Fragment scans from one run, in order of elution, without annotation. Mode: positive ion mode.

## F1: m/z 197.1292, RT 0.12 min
[197.129 100] | [197.133 91]
[113.035 50] | [152.923 25]
[155.085 16] | [80.946 8]

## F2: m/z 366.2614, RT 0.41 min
[88.113 100] | [366.257 65]
[88.109 58] | [236.930 14]
[280.962 14] | [308.209 14]

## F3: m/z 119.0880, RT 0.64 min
[119.090 100] | [119.087 82]
[91.053 22] | [91.056 22]
[60.050 9] | [60.081 9]
[91.050 9] | [59.068 4]
[59.075 4] | [59.895 4]
[60.056 4] | [60.070 4]
[91.048 4] | [91.075 4]

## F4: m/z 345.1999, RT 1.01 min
[345.198 100] | [59.062 35]
[287.145 20] | [59.068 15]
[328.075 15] | [238.917 10]
[287.141 10] | [328.011 10]
[328.193 10] | [98.988 5]
[154.125 5] | [177.109 5]
[207.068 5] | [263.026 5]

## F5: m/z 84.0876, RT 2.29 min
[84.084 100] | [69.057 4]

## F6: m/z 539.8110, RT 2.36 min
[539.816 100] | [539.807 94]
[67.019 3]

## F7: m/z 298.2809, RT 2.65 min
[298.282 100] | [298.277 39]
[256.962 26] | [266.254 26]
[248.247 9] | [256.967 9]
[266.263 9] | [266.270 9]
[59.059 4] | [257.005 4]
[263.169 4] | [266.136 4]
[266.212 4]

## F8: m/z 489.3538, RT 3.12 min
[489.358 100] | [471.352 14]
[471.364 14] | [346.344 9]
[347.339 9] | [348.332 9]
[471.339 9] | [480.797 9]
[59.067 5]

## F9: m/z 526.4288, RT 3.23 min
[526.425 100] | [526.431 81]
[509.403 14] | [327.198 9]
[117.087 5] | [133.077 5]
[409.327 5] | [426.346 5]
[441.173 5] | [445.135 5]

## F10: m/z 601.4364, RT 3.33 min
[601.432 100] | [601.439 100]
[482.369 12] | [592.928 12]
[599.570 12] | [59.065 6]

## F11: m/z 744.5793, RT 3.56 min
[744.574 100] | [744.582 96]
[99.122 4]

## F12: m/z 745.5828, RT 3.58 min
[745.585 100] | [745.593 79]
[244.935 5] | [639.480 5]
[641.386 5] | [641.787 5]
[658.462 5] | [683.458 5]
[683.498 5] | [683.731 5]
[683.786 5]

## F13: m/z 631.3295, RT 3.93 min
[631.325 100] | [631.336 62]
[546.359 28] | [546.350 19]
[546.340 14] | [546.366 14]
[487.279 9] | [104.102 5]

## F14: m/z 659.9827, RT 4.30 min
[659.990 100] | [659.983 92]
[659.976 86] | [651.455 8]
[651.491 8]

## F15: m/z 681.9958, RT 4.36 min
[681.996 100] | [673.488 8]
[89.062 4]

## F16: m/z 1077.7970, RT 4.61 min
[1077.789 100] | [1077.812 100]
[1077.803 85] | [1036.820 15]
[710.131 7] | [911.661 7]
[971.901 7] | [984.753 7]
[985.329 7] | [990.036 7]
[1006.481 7] | [1008.863 7]
[1015.637 7] | [1015.885 7]

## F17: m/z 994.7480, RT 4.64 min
[994.740 100] | [994.758 76]
[132.046 4] | [659.602 4]
[932.706 4] | [932.771 4]
[932.853 4] | [933.030 4]
[933.595 4] | [933.781 4]

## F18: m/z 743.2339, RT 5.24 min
[743.223 100] | [743.231 61]
[743.238 61] | [59.070 13]
[59.064 8]

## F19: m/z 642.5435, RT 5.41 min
[642.549 100] | [625.512 11]
[134.088 5] | [223.146 5]
[255.230 5] | [341.338 5]
[474.861 5] | [518.841 5]
[520.867 5] | [522.985 5]
[553.220 5] | [554.756 5]
[580.424 5] | [580.720 5]

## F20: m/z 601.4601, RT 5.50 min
[601.458 100] | [592.919 10]
[175.092 5]

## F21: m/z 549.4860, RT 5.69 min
[549.487 100] | [540.897 19]

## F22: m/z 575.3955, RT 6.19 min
[575.392 100] | [575.402 60]
[59.061 8] | [364.364 4]
[390.849 4] | [410.884 4]
[412.392 4] | [418.919 4]
[446.851 4] | [454.873 4]
[459.229 4] | [469.202 4]
[471.172 4]

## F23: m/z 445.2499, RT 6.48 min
[428.375 100] | [428.384 84]
[59.067 67] | [429.083 51]
[185.117 33] | [298.240 33]
[316.242 33] | [341.006 33]

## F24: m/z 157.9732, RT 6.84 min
[98.977 100] | [98.973 84]
[157.976 15] | [97.995 8]
[54.985 7] | [99.005 4]

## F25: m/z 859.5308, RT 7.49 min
[859.542 100] | [599.505 78]
[859.525 65] | [859.533 52]
[599.519 35] | [599.481 30]
[804.550 13] | [599.463 9]

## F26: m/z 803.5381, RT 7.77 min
[803.535 100] | [803.547 58]
[744.459 10]

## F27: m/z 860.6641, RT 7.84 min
[860.659 100] | [860.667 80]
[860.634 55] | [860.646 55]
[860.684 55] | [860.675 50]
[860.626 40] | [860.617 34]
[860.692 34] | [860.584 20]
[860.514 15] | [860.530 15]
[860.572 15] | [860.597 15]

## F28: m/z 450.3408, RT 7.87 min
[450.336 100] | [450.345 80]
[59.062 35] | [59.074 15]
[60.057 5] | [60.063 5]
[60.074 5] | [60.079 5]
[197.144 5] | [250.142 5]
[344.883 5] | [367.206 5]
[368.932 5] | [376.249 5]

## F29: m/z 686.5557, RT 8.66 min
[686.562 100] | [686.551 100]
[571.549 64] | [571.542 59]
[571.556 54] | [571.532 34]
[669.525 20]

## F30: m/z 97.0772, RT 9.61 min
[97.076 100] | [97.073 68]
[56.052 11] | [56.063 3]
[94.877 3]

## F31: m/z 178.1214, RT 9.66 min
[178.124 100] | [178.120 58]
[119.051 8] | [58.068 5]
[119.045 5] | [119.054 5]
[58.072 3] | [73.003 3]
[91.055 3] | [93.072 3]
[117.964 3] | [119.042 3]
[135.968 3]

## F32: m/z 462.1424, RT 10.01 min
[445.120 100] | [462.148 86]
[445.111 81] | [445.125 76]
[462.139 71] | [445.131 52]
[445.099 29] | [429.092 24]
[445.146 24] | [341.022 19]
[429.075 19] | [445.140 19]

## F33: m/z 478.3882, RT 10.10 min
[478.383 100] | [88.111 61]
[88.114 61] | [478.392 61]
[88.116 22] | [88.120 22]
[59.061 5] | [141.158 5]
[149.030 5] | [222.088 5]
[249.223 5] | [263.205 5]
[268.154 5] | [327.001 5]

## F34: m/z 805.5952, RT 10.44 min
[805.593 100] | [805.585 58]
[805.605 31] | [745.398 10]
[102.069 5]

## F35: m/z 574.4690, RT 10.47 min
[574.464 100] | [59.065 17]
[59.060 11] | [59.076 5]
[59.088 5] | [149.024 5]
[279.141 5] | [279.167 5]
[355.232 5] | [361.292 5]
[471.167 5] | [492.243 5]
[516.284 5] | [516.400 5]

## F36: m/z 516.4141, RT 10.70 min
[516.417 100] | [516.407 47]
[330.218 37] | [143.016 16]
[329.215 16] | [330.226 16]
[329.205 10] | [330.203 10]
[89.002 5] | [115.021 5]
[144.021 5] | [162.024 5]
[162.041 5] | [302.132 5]

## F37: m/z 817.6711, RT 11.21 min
[810.600 100] | [810.592 94]
[759.620 54] | [817.675 54]

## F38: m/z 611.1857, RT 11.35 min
[611.191 100] | [611.180 67]
[356.069 13] | [608.299 9]
[355.062 8] | [221.097 4]
[267.003 4] | [267.997 4]
[281.047 4] | [282.043 4]

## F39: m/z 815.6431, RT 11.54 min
[815.632 100] | [815.644 77]
[815.652 61] | [757.612 11]
[184.071 5] | [184.083 5]
[185.073 5] | [629.515 5]
[684.984 5] | [753.825 5]
[757.581 5]

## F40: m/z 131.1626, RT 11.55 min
[131.161 100] | [131.164 45]
[89.117 10] | [57.070 5]
[60.048 5] | [69.035 5]
[72.085 5] | [74.103 5]
[75.099 5] | [87.040 5]
[89.031 5] | [89.038 5]
[89.125 5] | [90.074 5]

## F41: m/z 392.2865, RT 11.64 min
[149.024 100] | [392.291 89]
[150.022 38] | [150.027 34]
[167.031 31] | [149.017 24]
[167.041 21] | [168.037 17]
[280.157 17] | [280.166 17]
[113.133 10] | [262.136 10]
[279.155 10]

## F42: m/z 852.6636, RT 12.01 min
[794.596 100] | [852.660 94]
[794.604 77] | [794.619 50]
[794.580 42] | [794.588 39]
[794.627 39]

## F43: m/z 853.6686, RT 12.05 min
[795.612 100] | [795.600 80]
[795.588 60] | [795.620 55]
[795.628 50] | [795.576 30]

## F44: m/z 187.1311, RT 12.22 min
[187.130 100] | [145.101 36]
[88.019 14] | [105.033 14]
[145.093 14] | [105.001 7]
[105.044 7] | [109.104 7]
[127.955 7]

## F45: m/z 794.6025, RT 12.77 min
[794.605 100] | [794.593 82]
[785.638 29] | [785.677 18]
[184.071 11] | [781.607 11]

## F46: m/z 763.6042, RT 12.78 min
[763.610 100] | [763.598 79]
[184.073 2] | [626.877 2]
[636.365 2] | [637.082 2]
[641.963 2] | [642.507 2]
[643.503 2] | [665.617 2]
[676.003 2] | [680.746 2]
[701.715 2] | [703.891 2]

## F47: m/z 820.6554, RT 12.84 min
[820.655 100] | [820.643 77]
[820.667 42] | [762.586 41]
[762.610 41] | [762.578 35]
[762.602 35]

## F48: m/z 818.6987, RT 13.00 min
[760.625 100] | [760.645 84]
[818.706 63] | [818.698 51]
[760.637 40] | [760.617 40]
[760.606 36] | [760.664 24]
[759.632 24]

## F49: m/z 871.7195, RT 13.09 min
[813.685 100] | [871.717 77]
[871.725 77] | [813.657 66]
[813.673 57] | [813.693 57]
[871.709 42] | [813.648 38]
[812.665 19]

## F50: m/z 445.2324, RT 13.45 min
[445.239 100] | [445.227 74]
[445.233 71] | [59.066 15]
[429.095 12] | [59.060 9]
[341.011 6] | [428.387 6]
[429.072 6]

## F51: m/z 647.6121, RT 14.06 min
[647.617 100] | [629.593 79]
[629.604 47] | [629.583 31]
[629.632 26] | [262.255 16]
[611.573 10] | [134.093 5]

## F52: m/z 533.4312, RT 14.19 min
[533.437 100] | [516.414 93]
[516.420 93] | [516.427 69]
[516.404 64] | [533.427 56]
[329.207 24] | [330.223 16]
[516.443 16] | [330.216 12]

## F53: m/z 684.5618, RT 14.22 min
[684.556 100] | [684.567 78]
[647.462 31] | [647.455 26]
[667.536 10]

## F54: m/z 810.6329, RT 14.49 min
[810.626 100] | [810.642 82]
[474.358 6]

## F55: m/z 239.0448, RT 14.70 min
[239.047 100] | [179.029 59]
[179.025 52] | [179.032 45]
[239.042 34] | [179.021 31]
[137.999 24] | [180.994 21]
[120.977 17] | [197.095 17]
[162.001 14] | [89.058 10]

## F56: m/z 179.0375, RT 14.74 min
[179.036 100] | [161.997 29]
[120.980 24] | [138.002 24]
[120.973 19] | [120.987 19]
[137.997 19] | [162.001 19]
[120.969 14] | [103.960 9]
[148.981 9] | [148.993 9]

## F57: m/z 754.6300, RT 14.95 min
[754.635 100] | [754.627 74]
[672.618 30] | [672.629 26]
[672.581 13] | [672.603 13]
[673.640 8]

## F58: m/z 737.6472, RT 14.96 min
[737.639 100] | [737.646 89]
[737.654 56] | [650.646 11]
[702.567 11]

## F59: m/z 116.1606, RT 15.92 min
[74.098 100] | [72.083 5]

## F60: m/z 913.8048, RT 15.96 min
[913.798 100] | [906.853 9]
[59.066 5]

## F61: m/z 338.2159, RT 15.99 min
[59.061 100] | [338.220 52]
[59.068 36] | [59.085 8]
[60.063 8] | [60.068 8]

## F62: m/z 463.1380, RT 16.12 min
[446.125 100] | [446.116 80]
[446.110 70] | [446.130 70]
[430.085 40] | [430.093 40]
[446.104 40] | [463.133 40]

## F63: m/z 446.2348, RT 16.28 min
[446.235 100] | [446.229 70]
[446.241 70] | [59.060 15]
[59.067 15] | [301.138 10]
[333.094 10]

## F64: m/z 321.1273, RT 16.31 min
[321.130 100] | [321.125 46]
[262.998 12] | [55.058 4]

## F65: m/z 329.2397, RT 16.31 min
[329.235 100] | [252.997 53]
[174.988 38] | [98.982 31]
[250.999 31] | [252.993 31]

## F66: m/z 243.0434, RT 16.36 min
[243.045 100] | [183.019 87]
[183.024 79] | [243.041 71]
[183.028 50] | [184.991 33]
[141.994 25] | [141.990 21]
[165.991 21] | [142.000 17]
[183.975 17] | [184.998 17]
[124.973 13]

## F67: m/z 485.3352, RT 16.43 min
[485.337 100] | [59.062 62]
[59.067 38]

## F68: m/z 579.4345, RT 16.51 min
[301.138 100] | [301.145 72]
[579.433 11] | [59.066 5]

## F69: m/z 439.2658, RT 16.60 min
[439.260 100] | [439.272 77]
[439.266 57] | [59.064 9]
[183.020 9] | [351.077 9]
[380.093 9] | [381.193 9]

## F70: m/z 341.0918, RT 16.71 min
[341.093 100] | [59.060 14]
[179.021 14] | [239.088 9]

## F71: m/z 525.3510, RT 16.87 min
[467.293 100] | [467.305 57]
[467.281 36] | [525.352 32]
[525.346 29] | [525.359 25]
[467.317 22]

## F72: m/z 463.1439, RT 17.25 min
[446.128 100] | [446.119 78]
[463.142 71] | [446.113 57]
[446.107 36] | [430.088 29]
[405.238 22] | [430.076 22]

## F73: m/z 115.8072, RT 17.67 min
[74.098 100] | [72.082 4]

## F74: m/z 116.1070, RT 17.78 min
[74.098 100] | [72.081 5]

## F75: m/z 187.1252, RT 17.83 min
[169.969 100] | [187.126 100]
[169.966 89] | [104.992 50]
[127.955 33] | [145.095 22]
[105.025 17] | [83.084 11]

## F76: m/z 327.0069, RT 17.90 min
[327.004 100] | [250.997 46]
[174.989 42] | [251.004 42]
[250.993 29] | [98.986 25]
[175.000 25]

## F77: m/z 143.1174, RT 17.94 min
[143.117 100] | [143.114 56]
[101.108 18] | [84.085 12]
[101.101 10] | [84.079 8]
[83.001 6] | [102.092 6]

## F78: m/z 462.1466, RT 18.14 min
[445.116 100] | [462.151 84]
[462.142 74] | [445.107 63]
[445.131 47] | [341.029 21]
[429.086 21] | [429.095 21]
[445.095 21] | [445.146 21]
[341.021 16] | [341.016 10]
[417.840 10]

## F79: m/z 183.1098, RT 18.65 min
[142.034 100] | [142.037 59]
[183.112 54] | [142.029 27]
[142.041 27]

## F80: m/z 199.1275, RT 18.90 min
[158.014 100] | [158.008 47]
[98.974 26] | [111.114 16]
[157.099 10] | [157.969 10]
[157.980 10] | [180.981 10]
[199.129 10] | [67.058 5]

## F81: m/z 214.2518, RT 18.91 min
[197.131 100] | [127.089 48]
[155.078 48] | [197.121 48]
[214.250 48] | [84.081 32]
[127.086 32] | [161.116 32]

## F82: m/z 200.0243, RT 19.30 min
[98.976 100] | [140.001 88]
[98.979 84] | [140.004 84]
[158.996 69] | [98.970 38]
[159.001 38] | [98.983 31]
[159.033 27] | [200.026 23]
[159.028 20]

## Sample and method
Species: Homo sapiens
Preparation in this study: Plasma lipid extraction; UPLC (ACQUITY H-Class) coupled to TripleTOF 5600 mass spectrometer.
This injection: material: plasma; clinical group: healthy control
Title: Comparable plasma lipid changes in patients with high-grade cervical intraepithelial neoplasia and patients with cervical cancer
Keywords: Cervical cancer, Lipid metabolism
